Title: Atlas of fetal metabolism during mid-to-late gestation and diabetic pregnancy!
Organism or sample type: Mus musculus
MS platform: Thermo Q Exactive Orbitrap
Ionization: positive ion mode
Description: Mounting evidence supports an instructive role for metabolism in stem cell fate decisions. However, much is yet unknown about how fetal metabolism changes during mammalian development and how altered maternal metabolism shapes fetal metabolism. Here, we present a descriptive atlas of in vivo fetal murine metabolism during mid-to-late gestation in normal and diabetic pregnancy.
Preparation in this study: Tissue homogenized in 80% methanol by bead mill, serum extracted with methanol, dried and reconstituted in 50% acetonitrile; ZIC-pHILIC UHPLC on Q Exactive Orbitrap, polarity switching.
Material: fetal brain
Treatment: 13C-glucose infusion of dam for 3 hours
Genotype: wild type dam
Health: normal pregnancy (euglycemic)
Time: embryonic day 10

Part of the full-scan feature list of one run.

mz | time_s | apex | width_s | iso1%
158.1532 | 167 | 3.0e4 | 123 | -
174.1117 | 170 | 2.2e5 | 56 | -
139.0495 | 170 | 8.8e4 | 88 | -
232.1901 | 170 | 5.3e4 | 53 | -
83.0606 | 170 | 2.3e4 | 111 | -
164.0661 | 173 | 4.5e4 | 127 | -
232.1642 | 173 | 4.4e4 | 41 | -
203.1018 | 173 | 3.3e4 | 63 | -
196.1171 | 173 | 2.6e4 | 44 | -
168.0648 | 177 | 2.1e5 | 32 | -
170.0804 | 177 | 1.3e5 | 50 | -
124.0389 | 177 | 5.3e4 | 66 | -
317.1474 | 177 | 4.5e4 | 44 | -
221.0143 | 177 | 4.3e4 | 44 | -
154.0602 | 177 | 3.7e4 | 38 | -
212.0130 | 177 | 3.6e4 | 50 | -
240.9993 | 177 | 2.9e4 | 41 | -
241.1038 | 177 | 2.9e4 | 38 | -
232.0600 | 177 | 2.6e4 | 35 | -
252.1077 | 177 | 2.6e4 | 25 | -
244.1894 | 177 | 2.3e4 | 88 | -
118.1224 | 177 | 2.3e4 | 31 | -
215.1630 | 177 | 2.1e4 | 86 | -
148.1325 | 180 | 1.7e5 | 41 | -
219.0174 | 180 | 1.3e5 | 44 | -
168.1012 | 180 | 1.2e5 | 41 | -
140.0336 | 180 | 6.5e4 | 31 | -
211.1430 | 180 | 5.5e4 | 59 | -
150.0543 | 180 | 3.2e4 | 31 | -
128.9531 | 180 | 2.1e4 | 31 | -
163.0494 | 180 | 2.1e4 | 13 | -
309.3246 | 183 | 1.1e5 | 53 | -
286.1017 | 183 | 9.0e4 | 38 | -
245.1482 | 183 | 5.6e4 | 110 | -
212.1045 | 183 | 4.9e4 | 31 | -
245.0577 | 183 | 4.5e4 | 50 | -
462.1490 | 183 | 3.9e4 | 31 | -
220.0317 | 183 | 3.4e4 | 13 | -
377.1435 | 183 | 3.4e4 | 38 | -
212.0795 | 183 | 3.2e4 | 53 | -
220.0957 | 183 | 3.2e4 | 13 | -
260.1593 | 183 | 3.0e4 | 38 | -
223.0952 | 183 | 2.6e4 | 98 | -
232.1299 | 183 | 2.4e4 | 13 | -
332.1837 | 183 | 2.3e4 | 99 | -
217.1788 | 183 | 2.1e4 | 86 | -
240.1007 | 186 | 1.6e5 | 44 | -
283.1022 | 186 | 1.1e5 | 38 | -
206.0801 | 186 | 8.1e4 | 35 | -
116.0703 | 186 | 6.3e4 | 142 | -
232.1412 | 186 | 6.1e4 | 44 | -
220.1488 | 186 | 6.0e4 | 13 | -
151.0607 | 186 | 5.1e4 | 44 | -
312.1285 | 186 | 4.6e4 | 35 | -
254.1008 | 186 | 3.8e4 | 47 | -
229.0809 | 186 | 2.9e4 | 28 | -
236.0436 | 186 | 2.9e4 | 31 | -
220.1346 | 186 | 2.8e4 | 16 | -
302.0829 | 186 | 2.3e4 | 28 | -
223.1068 | 186 | 2.0e4 | 19 | -
169.0601 | 189 | 4.2e4 | 47 | -
280.1014 | 189 | 1.9e4 | 25 | -
145.0965 | 189 | 1.8e4 | 44 | -
224.0904 | 189 | 1.8e4 | 28 | -
262.0907 | 192 | 3.1e4 | 38 | -
256.0578 | 192 | 2.7e4 | 53 | -
232.1688 | 192 | 1.9e4 | 28 | -
150.1118 | 195 | 6.0e4 | 47 | -
232.1944 | 195 | 4.4e4 | 35 | -
220.1024 | 195 | 4.2e4 | 44 | -
217.0812 | 195 | 3.8e4 | 63 | -
220.1605 | 195 | 3.1e4 | 22 | -
220.0723 | 195 | 3.1e4 | 31 | -
212.0519 | 195 | 2.0e4 | 83 | -
101.0597 | 195 | 1.9e4 | 22 | -
186.1229 | 195 | 1.9e4 | 73 | -
252.0473 | 195 | 1.7e4 | 19 | -
453.1852 | 199 | 1.5e5 | 41 | 19
281.2936 | 199 | 1.5e5 | 50 | 16
220.0811 | 199 | 1.3e5 | 50 | 10
220.1082 | 199 | 1.1e5 | 44 | -
184.0959 | 199 | 1.1e5 | 57 | -
220.1546 | 199 | 9.6e4 | 47 | -
113.0344 | 199 | 6.5e4 | 44 | -
264.0804 | 199 | 3.1e4 | 35 | -
173.0801 | 199 | 3.0e4 | 111 | -
130.0494 | 199 | 1.7e4 | 22 | -
461.2081 | 202 | 1.6e5 | 35 | 21
220.1056 | 202 | 1.1e5 | 50 | -
479.1894 | 202 | 5.9e4 | 47 | 29
261.0273 | 202 | 5.7e4 | 54 | -
165.0855 | 202 | 5.7e4 | 47 | -
274.1635 | 202 | 4.3e4 | 63 | -
98.0231 | 202 | 2.7e4 | 44 | -
220.0912 | 202 | 2.7e4 | 22 | -
245.1171 | 202 | 2.4e4 | 41 | -
213.1588 | 202 | 1.9e4 | 102 | -
326.0854 | 202 | 1.4e4 | 13 | -
258.0725 | 205 | 1.6e5 | 44 | 10
212.1263 | 205 | 9.2e4 | 28 | -
390.2212 | 205 | 4.0e4 | 47 | -
273.1192 | 205 | 3.5e4 | 38 | -
257.1116 | 205 | 2.2e4 | 35 | -
221.0580 | 205 | 1.9e4 | 25 | -
282.2203 | 205 | 1.8e4 | 41 | -
106.0862 | 205 | 1.6e4 | 32 | -
81.0450 | 205 | 1.4e4 | 41 | -
246.1131 | 208 | 9.5e4 | 50 | -
271.1125 | 208 | 6.2e4 | 35 | -
221.1146 | 208 | 6.1e4 | 47 | -
383.2153 | 208 | 5.2e4 | 136 | -
220.2050 | 208 | 3.9e4 | 35 | -
220.0991 | 208 | 2.6e4 | 25 | -
322.1008 | 208 | 2.1e4 | 38 | -
256.1167 | 208 | 1.9e4 | 32 | -
167.0443 | 208 | 1.8e4 | 35 | -
99.0553 | 208 | 1.8e4 | 47 | -
346.0717 | 208 | 1.8e4 | 38 | -
323.0937 | 208 | 1.7e4 | 38 | -
151.0860 | 208 | 1.6e4 | 25 | -
151.1111 | 208 | 1.4e4 | 38 | -
202.1064 | 211 | 2.8e5 | 57 | -
323.1794 | 211 | 2.6e5 | 47 | 13
313.1739 | 211 | 6.2e4 | 130 | -
242.1114 | 211 | 5.3e4 | 57 | -
245.0939 | 211 | 5.2e4 | 50 | -
212.0738 | 211 | 3.8e4 | 29 | -
220.1419 | 211 | 3.6e4 | 35 | -
212.1170 | 211 | 3.4e4 | 13 | -
232.1167 | 211 | 3.1e4 | 25 | -
175.1070 | 211 | 2.2e4 | 63 | -
127.0151 | 211 | 2.0e4 | 29 | -
97.0397 | 211 | 2.0e4 | 22 | -
269.0995 | 211 | 1.9e4 | 29 | -
427.1528 | 211 | 1.6e4 | 16 | -
258.1071 | 214 | 2.7e5 | 38 | 12
114.0547 | 214 | 2.7e5 | 13 | -
90.0551 | 214 | 1.1e5 | 44 | -
182.0553 | 214 | 8.2e4 | 41 | -
192.0857 | 214 | 8.1e4 | 38 | -
324.0896 | 214 | 6.6e4 | 50 | -
464.2035 | 214 | 5.0e4 | 66 | -
135.0750 | 214 | 4.5e4 | 41 | -
200.0910 | 214 | 3.1e4 | 66 | -
218.1014 | 214 | 2.9e4 | 89 | -
182.1015 | 214 | 2.6e4 | 56 | -
255.1433 | 214 | 2.3e4 | 48 | -
365.2049 | 214 | 2.3e4 | 89 | -
220.1343 | 214 | 2.3e4 | 22 | -
196.0960 | 214 | 1.8e4 | 31 | -
223.1243 | 214 | 1.8e4 | 25 | -
225.1220 | 214 | 1.6e4 | 32 | -
191.0476 | 214 | 1.5e4 | 22 | -
251.0764 | 214 | 1.5e4 | 16 | -
233.1121 | 214 | 1.4e4 | 29 | -
169.0851 | 214 | 1.3e4 | 19 | -
146.0805 | 217 | 1.5e5 | 44 | -
160.0961 | 217 | 1.4e5 | 123 | -
212.0604 | 217 | 9.0e4 | 13 | -
171.0756 | 217 | 7.0e4 | 53 | -
220.1258 | 217 | 5.1e4 | 57 | -
342.2003 | 217 | 3.8e4 | 98 | -
178.0524 | 217 | 3.7e4 | 69 | -
302.1371 | 217 | 3.4e4 | 63 | -
155.0444 | 217 | 2.9e4 | 35 | -
446.0677 | 217 | 2.7e4 | 38 | -
126.0657 | 217 | 2.6e4 | 77 | -
272.1160 | 217 | 2.2e4 | 32 | -
276.1249 | 217 | 2.2e4 | 57 | -
197.1275 | 217 | 1.9e4 | 38 | -
227.1015 | 217 | 1.8e4 | 35 | -
205.1174 | 217 | 1.6e4 | 31 | -
156.0397 | 217 | 1.5e4 | 16 | -
227.2107 | 217 | 1.5e4 | 38 | -
290.1330 | 217 | 1.2e4 | 22 | -
168.0316 | 221 | 1.0e5 | 35 | -
142.0856 | 221 | 8.8e4 | 117 | -
137.0583 | 221 | 7.9e4 | 31 | -
355.1703 | 221 | 6.4e4 | 19 | -
234.9811 | 221 | 4.6e4 | 25 | -
347.1476 | 221 | 4.2e4 | 28 | -
211.9954 | 221 | 3.0e4 | 31 | -
156.0647 | 221 | 2.7e4 | 50 | -
242.1567 | 221 | 2.6e4 | 80 | -
182.0473 | 221 | 2.5e4 | 57 | -
246.1436 | 221 | 2.4e4 | 54 | -
126.0215 | 221 | 2.2e4 | 31 | -
423.0817 | 221 | 2.0e4 | 34 | -
215.1017 | 221 | 1.9e4 | 76 | -
325.1417 | 221 | 1.4e4 | 41 | -
468.2411 | 221 | 1.4e4 | 29 | -
262.1423 | 221 | 1.3e4 | 38 | -
258.1686 | 224 | 2.5e5 | 19 | 12
215.1380 | 224 | 1.6e5 | 25 | -
210.1328 | 224 | 5.5e4 | 38 | -
200.1637 | 224 | 4.3e4 | 19 | -
505.2308 | 224 | 3.0e4 | 50 | -
190.0137 | 224 | 2.9e4 | 34 | -
114.0612 | 224 | 2.5e4 | 16 | -
333.1739 | 227 | 7.7e4 | 31 | -
185.0563 | 227 | 6.0e4 | 41 | -
271.2728 | 227 | 5.3e4 | 34 | -
186.0751 | 227 | 3.7e4 | 48 | -
136.0789 | 227 | 3.5e4 | 44 | -
114.0337 | 227 | 2.8e4 | 29 | -
316.1602 | 227 | 2.5e4 | 102 | -
401.0999 | 227 | 2.3e4 | 28 | -
208.0629 | 227 | 1.9e4 | 34 | -
74.0968 | 227 | 1.7e4 | 48 | -
171.0992 | 227 | 1.6e4 | 48 | -
279.0999 | 227 | 1.5e4 | 41 | -
198.0423 | 227 | 1.4e4 | 15 | -
219.1409 | 230 | 2.7e5 | 48 | 22
152.0369 | 230 | 1.0e5 | 41 | -
325.1520 | 230 | 9.0e4 | 32 | -
115.0863 | 230 | 6.3e4 | 15 | -
136.0480 | 230 | 3.4e4 | 35 | -
165.1128 | 230 | 3.2e4 | 177 | -
171.1370 | 230 | 3.2e4 | 92 | -
228.2675 | 230 | 3.0e4 | 50 | -
293.2569 | 230 | 2.8e4 | 28 | -
262.1918 | 230 | 1.9e4 | 25 | -
113.0595 | 230 | 1.8e4 | 54 | -
314.0899 | 230 | 1.6e4 | 32 | -
302.3037 | 230 | 1.5e4 | 22 | -
166.0774 | 233 | 1.7e5 | 16 | -
385.1947 | 233 | 1.4e5 | 31 | 17
166.0272 | 233 | 1.1e5 | 29 | -
111.0551 | 233 | 8.5e4 | 111 | -
141.0651 | 233 | 8.0e4 | 44 | -
115.0630 | 233 | 6.1e4 | 32 | -
413.1213 | 233 | 4.9e4 | 48 | -
259.0676 | 233 | 4.2e4 | 19 | -
227.1237 | 233 | 4.1e4 | 25 | -
212.0801 | 233 | 3.9e4 | 47 | -
380.1893 | 233 | 3.0e4 | 99 | -
231.1421 | 233 | 2.0e4 | 76 | -
355.0913 | 233 | 1.9e4 | 22 | -
253.2624 | 233 | 1.8e4 | 25 | -
300.2879 | 233 | 1.8e4 | 25 | -
216.0654 | 233 | 1.6e4 | 35 | -
254.1219 | 233 | 1.4e4 | 25 | -
166.0632 | 236 | 2.9e5 | 12 | 11
237.0856 | 236 | 2.9e5 | 19 | 13
300.1189 | 236 | 1.8e5 | 50 | 16
166.1059 | 236 | 1.7e5 | 19 | -
404.2158 | 236 | 1.5e5 | 22 | 23
180.0317 | 236 | 1.4e5 | 32 | -
212.0834 | 236 | 1.1e5 | 114 | -
212.0620 | 236 | 1.1e5 | 35 | -
103.0540 | 236 | 9.8e4 | 12 | -
166.0913 | 236 | 8.9e4 | 35 | -
447.3560 | 236 | 5.5e4 | 22 | -
166.0968 | 236 | 5.2e4 | 22 | -
152.0560 | 236 | 5.1e4 | 35 | -
167.0751 | 236 | 5.0e4 | 32 | -
276.1943 | 236 | 4.8e4 | 123 | -
212.1757 | 236 | 4.0e4 | 48 | -
195.0870 | 236 | 3.7e4 | 124 | -
181.0517 | 236 | 3.5e4 | 35 | -
144.0802 | 236 | 3.5e4 | 22 | -
652.3718 | 236 | 2.9e4 | 22 | -
138.0543 | 236 | 2.8e4 | 42 | -
350.1341 | 236 | 2.8e4 | 12 | -
120.0754 | 236 | 2.5e4 | 25 | -
189.0862 | 236 | 2.3e4 | 44 | -
169.0962 | 236 | 2.3e4 | 70 | -
231.1226 | 236 | 1.6e4 | 38 | -
183.0758 | 236 | 1.4e4 | 19 | -
303.1321 | 236 | 1.3e4 | 16 | -
526.2156 | 239 | 2.3e5 | 25 | 30
331.1630 | 239 | 1.7e5 | 19 | -
241.1533 | 239 | 1.7e5 | 102 | -
228.2310 | 239 | 1.6e5 | 48 | 14
167.0828 | 239 | 1.1e5 | 22 | -
188.0672 | 239 | 1.0e5 | 22 | -
210.0492 | 239 | 9.2e4 | 25 | -
149.0590 | 239 | 9.1e4 | 22 | -
118.0648 | 239 | 6.8e4 | 25 | -
131.0487 | 239 | 6.5e4 | 22 | -
190.0854 | 239 | 6.2e4 | 22 | -
227.1378 | 239 | 6.0e4 | 51 | -
212.1077 | 239 | 3.7e4 | 66 | -
336.1900 | 239 | 3.6e4 | 32 | -
207.1120 | 239 | 3.6e4 | 19 | -
294.1530 | 239 | 3.4e4 | 41 | -
326.1441 | 239 | 3.4e4 | 45 | -
77.0382 | 239 | 2.7e4 | 19 | -
107.0489 | 239 | 2.7e4 | 16 | -
180.1011 | 239 | 2.6e4 | 111 | -
548.2935 | 239 | 2.3e4 | 19 | -
290.2673 | 239 | 1.7e4 | 26 | -
159.0758 | 239 | 1.6e4 | 61 | -
227.1014 | 239 | 1.5e4 | 26 | -
332.1682 | 243 | 2.9e5 | 19 | -
166.0796 | 243 | 2.3e5 | 22 | -
298.1129 | 243 | 2.1e5 | 38 | 12
166.0609 | 243 | 1.9e5 | 29 | 17
212.1275 | 243 | 1.1e5 | 42 | -
148.1326 | 243 | 6.3e4 | 22 | -
114.0788 | 243 | 5.8e4 | 35 | -
166.0561 | 243 | 4.7e4 | 25 | -
128.0702 | 243 | 4.6e4 | 102 | -
120.0946 | 243 | 4.3e4 | 25 | -
472.1790 | 243 | 3.0e4 | 19 | -
253.0917 | 243 | 2.9e4 | 38 | -
120.0768 | 243 | 2.6e4 | 12 | -
216.1221 | 243 | 2.4e4 | 35 | -
309.1425 | 243 | 2.3e4 | 25 | -
91.0537 | 243 | 2.2e4 | 29 | -
212.0102 | 243 | 1.8e4 | 23 | -
421.1353 | 243 | 1.8e4 | 20 | -
143.1173 | 243 | 1.5e4 | 26 | -
361.1372 | 246 | 1.5e5 | 57 | -
149.0801 | 246 | 7.7e4 | 35 | -
174.0752 | 246 | 6.4e4 | 64 | -
200.1271 | 246 | 5.8e4 | 45 | -
270.1531 | 246 | 5.5e4 | 29 | -
239.1013 | 246 | 4.7e4 | 35 | -
302.1582 | 246 | 4.6e4 | 16 | -
205.0463 | 246 | 2.6e4 | 36 | -
324.1269 | 246 | 2.6e4 | 42 | -
198.1326 | 246 | 2.3e4 | 26 | -
199.1556 | 246 | 2.2e4 | 22 | -
150.0755 | 246 | 2.1e4 | 29 | -
167.0364 | 246 | 1.9e4 | 20 | -
332.1436 | 246 | 1.4e4 | 32 | -
252.1236 | 249 | 1.5e5 | 23 | -
164.0368 | 249 | 9.7e4 | 35 | -
258.0796 | 249 | 8.4e4 | 26 | -
446.2163 | 249 | 4.9e4 | 16 | -
573.1705 | 249 | 3.8e4 | 42 | -
328.1752 | 249 | 3.5e4 | 20 | -
255.1334 | 249 | 3.4e4 | 23 | -
330.0578 | 249 | 2.0e4 | 29 | -
365.0938 | 249 | 1.7e4 | 26 | -
400.1587 | 249 | 1.7e4 | 23 | -
247.0910 | 249 | 1.6e4 | 16 | -
119.0700 | 253 | 2.3e5 | 23 | -
158.0805 | 253 | 1.2e5 | 45 | -
172.0960 | 253 | 1.0e5 | 42 | -
298.1652 | 253 | 1.0e5 | 20 | -
281.1387 | 253 | 9.1e4 | 23 | -
159.0620 | 253 | 8.2e4 | 20 | -
176.0909 | 253 | 6.2e4 | 99 | -
212.1030 | 253 | 6.2e4 | 73 | -
101.0597 | 253 | 5.7e4 | 23 | -
253.1277 | 253 | 5.4e4 | 42 | -
251.1271 | 253 | 3.6e4 | 20 | -
208.0975 | 253 | 2.4e4 | 13 | -
186.0866 | 253 | 2.4e4 | 42 | -
303.1196 | 253 | 2.4e4 | 13 | -
329.0825 | 253 | 2.2e4 | 29 | -
384.0656 | 253 | 2.2e4 | 32 | -
185.0913 | 253 | 2.1e4 | 36 | -
297.1686 | 253 | 2.1e4 | 13 | -
201.2396 | 253 | 1.8e4 | 26 | -
480.1591 | 253 | 1.7e4 | 13 | -
602.3339 | 253 | 1.6e4 | 35 | -
302.1232 | 256 | 7.6e4 | 20 | -
254.1390 | 256 | 6.7e4 | 20 | -
148.0960 | 256 | 6.5e4 | 33 | -
362.1407 | 256 | 3.2e4 | 54 | -
280.1425 | 256 | 2.5e4 | 13 | -
212.1359 | 256 | 2.2e4 | 70 | -
132.0858 | 259 | 2.3e5 | 13 | -
231.1068 | 259 | 8.6e4 | 36 | -
212.0858 | 259 | 7.9e4 | 111 | -
412.2322 | 259 | 7.2e4 | 20 | -
299.1615 | 259 | 3.3e4 | 13 | -
350.1425 | 259 | 2.8e4 | 26 | -
274.1746 | 259 | 2.5e4 | 29 | -
269.0729 | 259 | 2.5e4 | 26 | -
356.1526 | 259 | 2.3e4 | 23 | -
594.2053 | 259 | 1.8e4 | 16 | -
298.1842 | 262 | 2.4e5 | 23 | 16
132.0607 | 262 | 2.0e5 | 20 | -
492.2313 | 262 | 1.3e5 | 20 | 22
118.0497 | 262 | 1.0e5 | 29 | -
200.2364 | 262 | 1.0e5 | 39 | -
129.1019 | 262 | 9.3e4 | 20 | -
268.1739 | 262 | 9.2e4 | 20 | -
212.1043 | 262 | 8.5e4 | 104 | -
212.1109 | 262 | 6.0e4 | 26 | -
159.0270 | 262 | 5.7e4 | 32 | -
176.0650 | 262 | 4.4e4 | 20 | -
366.1906 | 262 | 3.1e4 | 16 | -
389.2004 | 262 | 2.4e4 | 42 | -
110.0711 | 262 | 1.9e4 | 23 | -
76.0396 | 262 | 1.6e4 | 16 | -
268.1389 | 266 | 2.5e5 | 29 | -
217.0671 | 266 | 1.4e5 | 32 | -
132.0927 | 266 | 8.4e4 | 22 | -
132.0806 | 266 | 8.0e4 | 48 | -
132.0891 | 266 | 6.3e4 | 35 | -
413.3713 | 266 | 5.9e4 | 35 | -
601.3310 | 266 | 5.7e4 | 45 | -
173.1275 | 266 | 5.5e4 | 26 | -
372.1467 | 266 | 3.4e4 | 26 | -
184.0598 | 266 | 3.0e4 | 26 | -
